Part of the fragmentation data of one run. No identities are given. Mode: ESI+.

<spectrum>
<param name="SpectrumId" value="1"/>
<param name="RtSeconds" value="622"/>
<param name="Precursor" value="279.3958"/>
<mzs>121.1180 131.1258 133.1438 135.1258 137.1283 139.1044 145.0856 149.1100 150.1150 153.0869 159.1026 163.1219 167.0676 169.1146 173.0880 177.0675 181.0706 191.1015 205.0766 207.1040 208.1009 209.0697</mzs>
<intensities>10 12 7 6 6 12 11 16 5 6 9 8 13 6 13 20 55 10 8 13 100 41</intensities>
</spectrum>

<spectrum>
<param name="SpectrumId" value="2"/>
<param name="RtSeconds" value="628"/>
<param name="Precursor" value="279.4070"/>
<mzs>109.0835 121.1116 131.0323 135.0569 145.0729 149.0686 149.9595 153.0372 159.1001 163.0872 165.0536 167.0551 169.0678 173.0760 177.0361 181.0544 191.0861 207.0421 208.1160 209.0431 243.1012 264.1333</mzs>
<intensities>12 20 11 15 11 32 7 6 9 11 7 7 9 9 22 38 11 14 100 28 6 10</intensities>
</spectrum>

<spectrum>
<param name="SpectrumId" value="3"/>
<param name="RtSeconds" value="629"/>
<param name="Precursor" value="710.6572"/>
<mzs>236.1085 237.1125 480.3421 481.3250 482.3420 498.3250 499.3992 692.3658 693.3116 708.4511</mzs>
<intensities>18 2 100 24 5 47 15 3 5 4</intensities>
</spectrum>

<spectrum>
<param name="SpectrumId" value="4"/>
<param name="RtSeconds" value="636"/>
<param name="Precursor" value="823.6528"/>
<mzs>406.1883 407.1713 423.2120 508.1716 569.1747 591.3733 619.3583 623.2270 624.2292 677.3146 695.3011 751.3106 769.3039 785.2606 793.4662 802.4316 803.2836 804.4796 805.5089 806.5010 817.4931 820.5098</mzs>
<intensities>96 26 69 38 72 27 24 100 37 66 43 81 80 41 33 31 76 58 53 50 48 66</intensities>
</spectrum>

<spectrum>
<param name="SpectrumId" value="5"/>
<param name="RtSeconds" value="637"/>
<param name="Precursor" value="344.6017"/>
<mzs>102.0995 120.0969 121.0100 184.2118 186.1740 215.1232 236.0842 240.8658 245.0844 259.0561 263.0850 267.1418 268.1452 282.2844 298.1657 300.2578 301.2368 307.1793 309.6782 325.2541 326.3431 327.2370</mzs>
<intensities>63 87 4 4 6 6 2 4 5 4 5 3 3 11 11 100 9 3 5 5 10 6</intensities>
</spectrum>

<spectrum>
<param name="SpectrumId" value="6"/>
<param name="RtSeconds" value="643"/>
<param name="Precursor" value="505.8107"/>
<mzs>192.9475 229.0938 243.0671 299.1208 300.1435 301.1746 348.0861 349.0991 350.1075 351.1065 381.1475 382.1451 421.1902 486.2206 487.1929</mzs>
<intensities>7 7 2 67 9 3 6 100 25 6 5 2 5 3 4</intensities>
</spectrum>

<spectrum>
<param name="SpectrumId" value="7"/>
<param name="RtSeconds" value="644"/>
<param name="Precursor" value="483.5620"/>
<mzs>139.0535 217.0898 218.1559 233.0894 241.0038 251.1201 277.1571 307.1427 327.1227 334.2528 335.1397 353.1441 354.1393 355.0788 359.1149 371.1646 373.0838 421.3380 439.2760 464.2398 465.2359 466.2733</mzs>
<intensities>35 100 14 22 16 59 35 11 12 11 13 85 11 9 10 75 10 18 41 12 10 13</intensities>
</spectrum>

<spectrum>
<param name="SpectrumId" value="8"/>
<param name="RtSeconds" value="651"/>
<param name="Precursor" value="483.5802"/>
<mzs>144.0840 217.1213 251.1635 277.1583 283.2597 313.1451 353.1534 355.1536 356.1378 359.1338 371.1166 372.1423 373.1173 423.2524 437.2531 439.2544 440.4360 453.1599 464.2263 465.2952 466.2237 467.1794</mzs>
<intensities>31 100 80 37 23 25 54 42 34 35 52 21 41 23 21 91 23 21 72 100 47 50</intensities>
</spectrum>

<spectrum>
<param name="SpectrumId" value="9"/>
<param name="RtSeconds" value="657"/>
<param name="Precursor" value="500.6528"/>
<mzs>236.1159 481.3670 482.3629 483.3586 484.3199</mzs>
<intensities>11 5 100 32 6</intensities>
</spectrum>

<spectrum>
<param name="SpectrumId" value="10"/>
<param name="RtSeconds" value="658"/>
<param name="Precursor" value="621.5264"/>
<mzs>297.1829 307.0781 308.0008 365.2070 495.2764 500.3391 520.2482 546.1982 558.2379 575.3728 576.1000 583.2576 584.3131 585.3223 586.3238 591.1871 593.3657 602.3575 603.0925 603.3418 604.2923 605.2380</mzs>
<intensities>16 100 18 10 11 14 14 10 10 11 11 13 12 66 11 17 12 32 13 33 31 21</intensities>
</spectrum>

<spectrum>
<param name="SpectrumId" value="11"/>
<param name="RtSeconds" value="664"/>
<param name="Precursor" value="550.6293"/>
<mzs>171.0054 236.0520 237.0103 238.0240 272.0466 294.0531 296.1940 465.3273 487.2595 503.1782 504.3441 505.2275 515.2343 522.2965 532.3522 533.2903</mzs>
<intensities>2 100 13 12 4 16 2 2 2 3 7 3 2 3 8 9</intensities>
</spectrum>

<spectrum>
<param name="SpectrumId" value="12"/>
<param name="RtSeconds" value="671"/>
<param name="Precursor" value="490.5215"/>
<mzs>255.1554 283.1652 284.1951 367.2109 429.3133 455.2523 471.6535 472.2149 473.2046 474.2343</mzs>
<intensities>9 100 25 4 3 2 3 14 21 5</intensities>
</spectrum>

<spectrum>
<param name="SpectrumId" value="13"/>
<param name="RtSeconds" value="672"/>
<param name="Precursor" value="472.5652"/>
<mzs>159.0859 169.0287 171.0865 173.0704 185.1632 187.0862 199.1357 216.0463 227.0746 241.1032 255.1232 257.2621 265.1800 283.1749 284.1871 350.0569 361.1483 366.2210 367.2096 427.2147 454.3063 455.2360</mzs>
<intensities>4 3 3 6 3 6 3 3 4 6 15 4 3 100 21 4 6 6 9 3 7 5</intensities>
</spectrum>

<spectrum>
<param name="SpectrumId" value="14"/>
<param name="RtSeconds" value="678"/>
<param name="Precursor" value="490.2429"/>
<mzs>255.0828 283.1679 284.1625 326.1099 364.2001 366.2355 367.1892 368.1541 382.1984 383.1687 384.2639 445.2280 446.1994 455.1971 470.1676 471.2163 472.1487 473.1992 474.1046</mzs>
<intensities>9 100 22 3 2 3 9 2 20 27 4 4 6 3 6 10 17 26 3</intensities>
</spectrum>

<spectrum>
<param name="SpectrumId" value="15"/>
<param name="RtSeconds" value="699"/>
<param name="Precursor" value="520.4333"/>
<mzs>179.0377 184.0078 189.0681 236.0843 283.1788 283.2895 284.2304 365.1626 409.2027 443.2891 453.1631 470.2957 475.9906 483.2351 484.1629 488.2233 489.2039 501.3265 502.2227 503.2160 503.4354 504.3134</mzs>
<intensities>13 8 8 7 100 13 24 10 7 16 10 11 9 9 7 11 8 19 64 51 9 19</intensities>
</spectrum>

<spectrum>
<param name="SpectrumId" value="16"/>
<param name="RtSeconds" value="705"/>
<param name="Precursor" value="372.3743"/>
<mzs>118.1153 120.1156 121.0479 147.0786 271.0844 277.1154 281.9913 296.0836 311.0531 312.3032 324.1149 325.3332 326.2822 327.0831 328.3113 329.3744 342.1791 345.1783 352.2397 353.2495 354.3065 356.3542</mzs>
<intensities>2 81 3 7 3 5 3 2 3 3 6 100 14 6 99 19 6 3 5 10 5 6</intensities>
</spectrum>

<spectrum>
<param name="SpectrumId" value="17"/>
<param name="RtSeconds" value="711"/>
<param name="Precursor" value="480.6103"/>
<mzs>191.0957 197.0842 351.0398 353.1965 355.2881 363.1971 364.9614 366.2399 379.2951 381.0504 395.1474 407.2039 417.2573 419.3696 421.3288 435.1995 451.2820 452.2546 460.2707 461.2138 462.2726 463.3130</mzs>
<intensities>26 14 15 13 22 25 20 22 100 18 13 19 21 36 17 15 17 27 18 18 45 51</intensities>
</spectrum>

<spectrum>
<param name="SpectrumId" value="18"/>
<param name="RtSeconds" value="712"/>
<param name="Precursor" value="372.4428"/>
<mzs>102.0843 120.1336 133.9907 173.2088 184.0656 217.1468 223.1084 225.1470 269.2096 297.2554 310.3276 324.3455 325.3382 326.3164 327.1745 328.3472 345.0847 352.2435 353.1743 354.1795 354.3585 370.1782</mzs>
<intensities>6 64 4 9 10 4 6 4 5 13 12 15 100 29 5 93 8 10 6 5 6 10</intensities>
</spectrum>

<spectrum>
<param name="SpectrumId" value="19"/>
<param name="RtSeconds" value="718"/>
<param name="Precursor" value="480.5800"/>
<mzs>251.1588 283.2153 325.1042 332.1861 349.3342 353.2061 355.1411 361.1400 379.3164 398.2030 404.1696 405.3111 433.4788 435.3868 445.0717 447.1714 451.3163 461.2386 462.2948 463.2324 464.2142 471.2922</mzs>
<intensities>12 12 37 16 10 15 83 13 10 18 11 13 14 16 10 11 13 26 39 100 39 12</intensities>
</spectrum>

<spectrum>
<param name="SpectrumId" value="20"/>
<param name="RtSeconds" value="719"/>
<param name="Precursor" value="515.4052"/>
<mzs>235.0538 303.1869 313.2048 383.2208 417.3977 429.2820 437.2025 447.2215 448.3034 457.2896 459.3480 469.3713 470.2442 471.2259 473.1874 478.2952 479.3040 482.2741 496.3204 497.2231 498.2716 499.3010</mzs>
<intensities>100 61 19 20 18 22 18 36 42 28 24 20 16 23 17 27 25 21 44 51 46 42</intensities>
</spectrum>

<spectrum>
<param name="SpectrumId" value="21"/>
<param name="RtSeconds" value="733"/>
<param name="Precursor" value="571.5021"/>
<mzs>187.0493 200.0554 202.1226 203.0689 215.1469 229.2130 230.0800 231.1084 232.0645 271.1082 272.0834 283.1418 284.2260 428.2469 430.2853 455.7094 470.2130 471.2296 488.2558 553.3082 554.2787 555.2616</mzs>
<intensities>3 3 12 4 3 3 100 14 3 3 4 14 4 3 3 3 3 4 5 13 23 12</intensities>
</spectrum>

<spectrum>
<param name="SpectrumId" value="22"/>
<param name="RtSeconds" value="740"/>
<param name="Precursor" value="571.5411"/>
<mzs>202.0858 229.2482 230.0844 230.9765 272.0629 283.2071 284.0698 325.1817 409.2640 411.1947 441.2111 471.1471 497.1922 501.3179 505.2054 528.1284 535.3571 552.1723 552.3997 553.2699 554.3165 555.2655</mzs>
<intensities>8 4 100 11 15 12 7 7 5 5 4 7 4 7 5 4 6 9 6 29 40 14</intensities>
</spectrum>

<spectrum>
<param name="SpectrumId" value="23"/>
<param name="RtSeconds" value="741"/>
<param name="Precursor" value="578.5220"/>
<mzs>236.0413 264.2205 282.3483 300.2198 301.2562 322.2164 334.0765 335.0672 351.2138 397.3209 398.2573 433.2078 435.2582 461.4405 465.2395 478.1916 479.1892 515.2559 533.2208 559.2927 560.3608 561.3099</mzs>
<intensities>54 13 22 100 22 31 15 20 12 13 12 15 17 14 22 15 14 20 27 51 30 32</intensities>
</spectrum>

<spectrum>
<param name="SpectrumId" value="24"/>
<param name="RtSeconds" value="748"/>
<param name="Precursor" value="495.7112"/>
<mzs>155.9603 283.1752 367.1500 369.1880 370.1882 371.2114 381.2297 433.3457 434.2269 436.2024 437.2293 441.0485 453.3019 456.7406 459.2323 466.0776 467.2467 476.3308 477.3524 477.7202 478.2932 479.3739</mzs>
<intensities>3 3 2 100 26 3 4 3 3 6 2 3 4 3 7 3 3 6 11 3 16 12</intensities>
</spectrum>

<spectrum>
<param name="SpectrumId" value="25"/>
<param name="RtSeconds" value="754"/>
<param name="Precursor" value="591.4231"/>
<mzs>377.2966 411.3528 412.3139 429.3656 430.3483 553.3913 554.2953</mzs>
<intensities>3 100 30 15 6 2 2</intensities>
</spectrum>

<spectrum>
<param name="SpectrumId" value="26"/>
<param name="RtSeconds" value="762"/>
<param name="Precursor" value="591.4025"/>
<mzs>236.0607 411.3531 412.4018 429.2904 429.4579 430.3900 466.2033 480.2125 490.5754 515.1511 518.2835 533.1834 548.3130 553.3760 554.3712 571.3152 572.1669 572.4103 573.3399 574.3076 575.3115 589.3231</mzs>
<intensities>20 100 41 9 6 5 7 6 5 5 5 6 6 23 22 9 9 6 13 16 6 13</intensities>
</spectrum>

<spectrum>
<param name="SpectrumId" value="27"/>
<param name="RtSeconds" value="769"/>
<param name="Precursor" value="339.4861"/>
<mzs>149.1586 153.0654 157.1434 163.1725 185.1394 191.2336 195.0944 199.0925 209.1736 213.2431 227.1240 233.2181 241.0742 241.2910 251.1823 255.2198 269.2127 283.1080 303.2784 304.2555 321.2929 322.2982</mzs>
<intensities>4 6 4 7 10 6 5 10 6 8 6 5 4 4 5 8 6 5 32 6 100 24</intensities>
</spectrum>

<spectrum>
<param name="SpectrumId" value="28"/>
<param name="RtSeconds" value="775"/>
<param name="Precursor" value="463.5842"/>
<mzs>277.1243 309.2758 337.3191 355.2067 356.1561 387.2407 391.1768 392.3439 403.1648 409.2689 414.8969 418.2881 419.0525 421.2278 423.9988 443.4304 444.1652 445.2081 445.4469 446.2520 447.1973 447.3641</mzs>
<intensities>4 18 5 100 25 4 14 4 6 3 3 3 3 5 7 4 7 15 4 14 14 5</intensities>
</spectrum>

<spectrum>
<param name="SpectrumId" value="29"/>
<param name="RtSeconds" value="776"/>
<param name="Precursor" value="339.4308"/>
<mzs>109.1283 155.0149 157.0582 160.9591 163.1274 180.2013 185.1491 199.0996 213.1405 222.1780 227.1216 233.2689 241.1322 247.1783 254.9282 269.2349 303.2961 304.2142 319.1875 320.1079 321.2557 322.2579</mzs>
<intensities>7 5 9 5 9 6 5 7 8 9 5 5 10 7 6 8 27 5 5 4 100 19</intensities>
</spectrum>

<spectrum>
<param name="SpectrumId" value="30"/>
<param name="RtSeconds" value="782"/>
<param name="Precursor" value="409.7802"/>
<mzs>125.1333 171.0746 223.0846 255.1380 265.1119 267.0673 268.1879 283.1098 284.1219 285.2105 307.2239 321.1518 325.1525 339.1362 349.2656 365.2519 366.2281 381.2400 390.3058 391.2380 392.3919 393.2707</mzs>
<intensities>27 15 14 26 18 42 15 22 33 36 21 19 19 19 16 21 23 45 24 100 49 25</intensities>
</spectrum>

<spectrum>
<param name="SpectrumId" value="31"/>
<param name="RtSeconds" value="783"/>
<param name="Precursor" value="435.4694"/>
<mzs>153.0465 252.1781 295.0743 311.2150 325.1164 333.2405 335.2944 345.2719 356.9283 365.2287 368.2721 375.2533 376.2406 391.2529 399.2265 400.3286 415.3693 416.3001 417.1522 417.2946 418.1459 419.0336</mzs>
<intensities>36 43 37 67 43 44 56 53 56 39 34 48 62 100 59 39 75 95 67 44 43 55</intensities>
</spectrum>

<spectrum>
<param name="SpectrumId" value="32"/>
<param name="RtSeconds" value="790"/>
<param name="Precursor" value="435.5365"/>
<mzs>163.0530 177.0783 178.9502 180.0137 212.1880 239.1245 285.2404 295.1273 322.9639 340.2553 345.7415 362.0546 363.1155 399.2260 409.3046 411.9203 416.1522 416.9560 417.3182 418.3761 419.2092 425.7723</mzs>
<intensities>21 24 18 28 18 17 17 19 20 24 20 20 22 20 22 22 31 16 100 86 32 18</intensities>
</spectrum>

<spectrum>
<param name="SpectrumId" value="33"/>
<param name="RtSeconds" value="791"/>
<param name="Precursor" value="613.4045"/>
<mzs>255.0694 271.1025 283.2203 313.1818 331.1595 335.1808 347.2504 455.3080 515.3458 539.3082 551.2395 568.0945 577.3370 579.2422 581.3668 593.3354 594.2679 595.0616 595.3215 596.2703 597.3475 611.4153</mzs>
<intensities>19 16 14 100 37 22 13 12 11 18 14 11 24 19 33 34 60 12 43 34 32 17</intensities>
</spectrum>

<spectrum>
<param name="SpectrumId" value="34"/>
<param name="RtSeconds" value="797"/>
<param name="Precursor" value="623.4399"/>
<mzs>411.2954 431.2402 449.2457 450.3674 467.3157 469.0911 493.2150 494.1497 511.1660 512.1998 551.3008 553.3951 577.1478 578.3350 587.3088 588.3776 603.2660 604.1088 604.4548 605.2606 606.2791 607.3472</mzs>
<intensities>7 14 6 6 6 7 80 23 100 33 7 8 6 9 12 10 9 8 15 21 22 15</intensities>
</spectrum>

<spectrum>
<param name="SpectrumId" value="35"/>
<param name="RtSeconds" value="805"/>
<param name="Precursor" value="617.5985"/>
<mzs>329.0876 349.1426 378.1157 385.2407 393.2115 433.2401 449.3035 453.1160 454.3482 455.2083 499.3339 500.3080 529.4071 534.1222 569.8357 570.2502 571.2759 573.1218 588.5025 598.0353 599.2349 601.2632</mzs>
<intensities>33 53 31 34 66 95 43 60 33 35 51 46 53 52 33 67 49 47 58 36 100 78</intensities>
</spectrum>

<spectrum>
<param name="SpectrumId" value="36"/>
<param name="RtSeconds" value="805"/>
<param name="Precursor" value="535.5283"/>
<mzs>239.2092 252.9983 258.1155 269.0717 269.9975 287.1446 289.1224 290.0740 291.0664 362.0534 367.1470 401.2719 460.3033 477.2000 487.2955 491.2685 501.3510 515.2675 516.3213 517.2744 518.4180 519.1725</mzs>
<intensities>3 2 3 52 6 2 100 11 4 4 4 2 2 3 4 8 3 3 3 4 9 3</intensities>
</spectrum>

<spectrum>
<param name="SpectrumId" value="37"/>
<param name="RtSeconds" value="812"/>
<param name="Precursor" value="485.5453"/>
<mzs>177.0531 212.9279 255.1132 256.1531 284.0841 312.0224 318.2094 329.3342 330.0219 360.3342 363.2062 373.1466 390.1471 425.4281 427.2406 448.4120 451.2169 459.9504 466.4624 467.4354 468.2815 478.3344</mzs>
<intensities>27 18 78 33 23 25 34 18 27 27 51 18 26 16 28 20 40 22 100 50 69 18</intensities>
</spectrum>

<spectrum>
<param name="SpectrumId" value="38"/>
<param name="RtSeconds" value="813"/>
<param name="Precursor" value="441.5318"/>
<mzs>121.0302 133.0673 135.1075 149.1246 159.0965 173.0997 175.0744 176.9406 189.1804 199.0218 215.1187 231.1470 233.2124 235.2327 257.0724 285.1986 287.1386 363.2642 382.3659 393.2905 421.1654 423.2824</mzs>
<intensities>15 43 23 21 34 38 16 16 19 15 50 26 72 34 22 15 63 16 16 18 27 100</intensities>
</spectrum>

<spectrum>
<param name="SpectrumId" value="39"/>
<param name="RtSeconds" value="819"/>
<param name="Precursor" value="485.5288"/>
<mzs>185.1462 241.0810 255.0587 256.1390 305.0662 313.1490 330.1026 373.2257 380.2044 398.1788 399.2063 413.1905 427.3267 439.2754 441.3468 450.3392 451.5007 466.3062 467.2952 468.2590 469.3062 470.2216</mzs>
<intensities>44 18 46 26 32 30 22 23 18 22 18 22 22 15 18 20 51 100 76 87 38 16</intensities>
</spectrum>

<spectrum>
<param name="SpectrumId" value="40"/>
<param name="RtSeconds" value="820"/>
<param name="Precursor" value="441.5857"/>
<mzs>135.1388 159.0854 160.9960 175.0733 215.2633 233.1901 235.1098 248.9937 287.2287 315.2328 345.2307 351.1718 356.2017 375.3362 381.1887 393.3217 405.2634 409.2180 422.2729 423.2825 424.2030 433.1785</mzs>
<intensities>8 9 15 8 14 9 8 8 9 10 10 10 12 10 13 9 17 13 22 100 30 11</intensities>
</spectrum>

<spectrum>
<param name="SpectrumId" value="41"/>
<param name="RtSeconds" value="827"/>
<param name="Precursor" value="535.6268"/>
<mzs>269.0162 271.1012 287.1417 288.2300 289.0837 296.2678 391.2458 397.2781 405.0954 419.3273 423.2523 425.2125 437.1591 447.1205 489.2770 491.2995 505.2556 515.2568 516.3000 517.3580 518.3000 519.3850</mzs>
<intensities>46 17 73 30 86 23 37 15 16 100 24 15 23 15 67 29 17 24 80 77 37 26</intensities>
</spectrum>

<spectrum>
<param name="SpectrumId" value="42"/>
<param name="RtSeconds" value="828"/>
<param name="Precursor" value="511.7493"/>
<mzs>233.2368 255.0971 256.0885 364.3201 366.2999 367.3483 377.3041 378.3185 383.1505 399.2481 427.3197 444.2523 461.1375 463.1718 466.2412 467.3556 477.3225 492.3144 493.2954 494.2964 495.0510 503.8344</mzs>
<intensities>15 17 14 9 16 19 100 25 18 9 11 12 14 12 11 15 35 42 38 25 12 9</intensities>
</spectrum>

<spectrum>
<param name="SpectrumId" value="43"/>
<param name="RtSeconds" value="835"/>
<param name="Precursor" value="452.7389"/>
<mzs>172.1919 184.2179 310.3480 312.3469 313.3588 314.3917</mzs>
<intensities>9 5 12 100 19 2</intensities>
</spectrum>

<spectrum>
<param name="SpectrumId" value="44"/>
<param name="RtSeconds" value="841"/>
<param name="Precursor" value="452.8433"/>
<mzs>172.1845 184.1452 310.3607 311.3445 312.3445 313.3275</mzs>
<intensities>8 6 11 3 100 23</intensities>
</spectrum>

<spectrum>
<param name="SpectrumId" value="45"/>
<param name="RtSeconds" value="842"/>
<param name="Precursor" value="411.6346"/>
<mzs>161.0469 173.1419 189.0979 227.1510 251.1075 259.2045 267.0993 268.1754 269.1650 270.1635 283.1832 287.2332 297.2372 309.1468 323.2352 335.2880 336.1974 375.3064 376.2739 393.2486 394.2628 395.3383</mzs>
<intensities>3 4 4 2 4 4 7 12 16 6 4 4 4 5 3 5 3 5 3 100 27 3</intensities>
</spectrum>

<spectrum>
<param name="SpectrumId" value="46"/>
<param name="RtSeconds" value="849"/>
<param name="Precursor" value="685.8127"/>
<mzs>187.1154 204.9589 268.1156 269.2093 349.2095 405.1165 409.3320 511.4016 571.1764 582.3046 585.4922 601.2717 613.4213 615.5094 641.3453 643.3342 647.3957 648.2258 649.4496 650.3867 651.2560 665.3606</mzs>
<intensities>23 29 25 33 23 38 27 50 29 22 24 29 28 40 31 30 33 30 82 58 43 100</intensities>
</spectrum>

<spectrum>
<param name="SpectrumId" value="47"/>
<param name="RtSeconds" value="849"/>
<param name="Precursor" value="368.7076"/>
<mzs>133.0527 163.0218 171.0846 189.1157 228.9915 233.1502 238.9595 255.0222 263.1782 267.0831 269.0845 285.2093 291.2411 324.1557 324.3273 325.2313 333.2114 337.3026 349.2758 351.2133 356.6833 357.2103</mzs>
<intensities>25 52 17 31 15 24 25 16 21 17 25 28 57 20 31 18 19 19 31 100 36 16</intensities>
</spectrum>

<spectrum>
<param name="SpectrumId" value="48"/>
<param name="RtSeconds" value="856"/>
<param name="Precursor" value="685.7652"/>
<mzs>247.0212 314.1468 391.2670 401.1468 405.8030 434.4908 462.2101 467.1927 509.1469 518.2095 527.3344 531.2413 556.3032 559.3673 623.2420 649.1473 652.3963 667.4882 668.2421 669.4285 675.7419 683.2469</mzs>
<intensities>37 75 52 61 83 49 68 100 89 39 41 48 42 37 40 59 35 35 37 52 46 82</intensities>
</spectrum>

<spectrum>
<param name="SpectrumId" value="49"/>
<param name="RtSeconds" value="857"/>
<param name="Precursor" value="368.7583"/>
<mzs>120.9905 125.0531 158.9904 161.1158 187.2094 188.9593 196.1478 213.9906 215.1151 229.1466 238.3030 240.0447 240.9911 265.1469 267.2032 279.1156 308.1301 321.1274 323.1347 333.2421 351.1908 352.2416</mzs>
<intensities>23 14 23 12 17 21 26 34 17 14 14 22 15 15 68 16 57 11 24 44 100 11</intensities>
</spectrum>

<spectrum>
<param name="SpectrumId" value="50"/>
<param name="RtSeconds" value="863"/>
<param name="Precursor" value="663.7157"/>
<mzs>489.3180 495.2575 496.2779 497.2235 551.2769 552.2562 553.3860 593.4118 607.3347 608.3290 609.1996</mzs>
<intensities>2 30 20 7 84 27 4 14 100 26 3</intensities>
</spectrum>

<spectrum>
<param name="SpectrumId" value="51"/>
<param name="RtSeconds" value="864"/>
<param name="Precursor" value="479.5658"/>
<mzs>139.0869 159.0530 197.0338 198.0450 201.0218 242.1235 272.0222 283.0843 297.1468 308.3621 311.0022 335.3970 360.2094 367.3969 407.3967 408.6789 421.3385 426.6504 435.3217 460.2426 461.2996 462.5404</mzs>
<intensities>4 6 100 10 4 4 5 5 4 10 6 6 5 4 7 5 9 5 5 8 10 17</intensities>
</spectrum>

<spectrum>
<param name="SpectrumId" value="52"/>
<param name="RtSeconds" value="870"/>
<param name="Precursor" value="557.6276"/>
<mzs>176.9279 252.0531 275.0848 286.1556 328.3027 343.0554 432.4280 447.2156 447.3825 454.2230 488.4069 491.2712 496.2718 497.3150 501.5843 513.3588 520.3351 522.5150 538.5880 538.8701 539.3441 541.5872</mzs>
<intensities>30 33 41 26 42 40 43 54 46 39 32 34 34 83 52 37 44 45 25 42 100 32</intensities>
</spectrum>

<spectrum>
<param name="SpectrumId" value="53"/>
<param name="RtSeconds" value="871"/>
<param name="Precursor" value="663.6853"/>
<mzs>481.2484 491.3936 495.2777 496.2189 497.3133 523.3674 549.2733 551.2920 552.2370 553.2557 561.3113 591.3073 593.4186 607.2992 608.3243 616.2762 617.4059 627.3128 629.3240 634.3910 635.3304 647.3311</mzs>
<intensities>3 4 33 21 4 7 3 75 33 6 3 4 15 100 26 4 3 3 3 3 3 3</intensities>
</spectrum>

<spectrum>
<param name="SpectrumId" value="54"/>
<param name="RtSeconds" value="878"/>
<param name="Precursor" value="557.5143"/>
<mzs>265.1060 273.0950 285.9907 371.2309 416.1342 429.2200 431.0722 431.2795 445.2073 455.3665 470.3136 471.2610 513.1000 520.3652 521.3232 523.2929 525.2726 538.3693 539.3389 540.2911 541.3347 547.2723</mzs>
<intensities>26 23 21 40 20 22 40 23 25 21 23 44 24 22 24 21 29 100 56 41 52 23</intensities>
</spectrum>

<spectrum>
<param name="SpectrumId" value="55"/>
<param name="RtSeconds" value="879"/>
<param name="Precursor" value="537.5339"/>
<mzs>197.0713 213.0204 215.0716 253.0899 255.1040 256.0950 257.0636 296.2331 458.7406 477.3720 518.4008 521.1887</mzs>
<intensities>16 8 2 3 100 11 3 5 2 3 3 2</intensities>
</spectrum>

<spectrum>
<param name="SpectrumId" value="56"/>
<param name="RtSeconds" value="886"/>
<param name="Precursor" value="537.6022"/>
<mzs>195.1488 197.0869 213.1063 251.0793 253.1073 255.1146 256.1429 285.0898 296.2100 297.1652 401.2717 402.2405 403.3136 441.1199 491.4159 492.4293 497.2454 517.4979 518.2892 519.3358 520.4785 521.2590</mzs>
<intensities>3 7 10 5 5 100 16 3 14 4 73 21 4 4 5 3 38 5 5 3 4 4</intensities>
</spectrum>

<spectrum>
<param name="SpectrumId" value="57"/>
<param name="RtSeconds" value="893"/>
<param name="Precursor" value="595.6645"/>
<mzs>213.0939 255.0795 256.0880 271.0883 272.1400 273.1469 313.1440 314.1328 315.2585 341.3239</mzs>
<intensities>2 27 4 10 3 3 100 13 3 2</intensities>
</spectrum>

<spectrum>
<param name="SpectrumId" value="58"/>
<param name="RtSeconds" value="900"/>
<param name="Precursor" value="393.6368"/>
<mzs>171.1354 173.1476 199.0991 211.1422 213.1461 225.1635 227.1576 235.1616 241.1410 251.1728 253.1245 267.1760 268.1522 269.1526 270.1809 283.1697 291.1837 309.1526 323.2037 335.1937 336.2689 375.2889</mzs>
<intensities>3 3 7 8 3 3 4 2 3 7 4 22 100 39 5 4 4 6 3 14 3 5</intensities>
</spectrum>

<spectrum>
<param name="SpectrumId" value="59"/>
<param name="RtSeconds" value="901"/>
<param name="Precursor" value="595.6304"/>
<mzs>213.0196 255.0977 256.1136 271.1010 311.1924 313.1698 314.0935 549.2848</mzs>
<intensities>2 30 3 14 2 100 8 3</intensities>
</spectrum>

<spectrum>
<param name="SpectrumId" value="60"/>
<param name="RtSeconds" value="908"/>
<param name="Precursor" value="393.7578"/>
<mzs>134.1212 195.1700 199.0304 211.0690 225.1687 251.1311 253.1552 255.1796 265.2004 267.1121 268.1490 269.1301 270.2405 282.1318 291.1463 297.1813 309.1562 322.2738 323.2479 324.2678 335.2558 375.3315</mzs>
<intensities>31 4 7 9 4 6 6 4 5 20 100 47 6 6 4 4 6 9 15 4 17 3</intensities>
</spectrum>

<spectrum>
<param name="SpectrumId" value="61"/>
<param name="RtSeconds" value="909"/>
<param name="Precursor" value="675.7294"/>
<mzs>263.0883 285.0707 377.0861 391.2582 407.2186 419.1409 420.1745 497.2416 541.3101 542.3137 543.2729 653.3765 654.3345 655.3461 657.2604 658.2589 669.3998 670.3336 671.4710 672.5168</mzs>
<intensities>19 9 3 2 3 65 14 2 100 26 4 10 15 8 4 2 7 4 4 2</intensities>
</spectrum>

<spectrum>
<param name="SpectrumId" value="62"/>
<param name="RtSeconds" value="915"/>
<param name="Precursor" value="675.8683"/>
<mzs>263.0498 285.0441 336.1381 391.1233 415.4911 419.1819 420.2258 449.3340 498.4598 521.2407 535.4376 541.3246 542.3221 543.2643 544.2409 562.2717 600.3032 630.1780 631.4593 633.3625 638.4459 657.4565</mzs>
<intensities>11 6 4 6 5 60 20 4 4 5 4 100 16 5 9 4 4 5 7 5 4 4</intensities>
</spectrum>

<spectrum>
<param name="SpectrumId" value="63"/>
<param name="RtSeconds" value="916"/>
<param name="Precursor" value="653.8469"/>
<mzs>271.1050 313.1567 314.1490 317.1926 329.1396 330.2119 331.1506 371.2072 372.1879 373.2037 515.3275</mzs>
<intensities>11 31 5 3 19 5 3 100 20 6 2</intensities>
</spectrum>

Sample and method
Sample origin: Fungi
Instrument: amaZon X
Study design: Crude extracts of many fungal strains isolated from plant root endosphere were profiled by UPLC-ESI-MS/MS for chemotaxonomy. Each run is a different strain in pure culture.
Preparation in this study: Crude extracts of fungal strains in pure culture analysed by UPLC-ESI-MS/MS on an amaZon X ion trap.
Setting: root endosphere isolate
Material: crude extract of pure fungal culture
Method: UPLC-ESI-MS/MS, amaZon X
Title: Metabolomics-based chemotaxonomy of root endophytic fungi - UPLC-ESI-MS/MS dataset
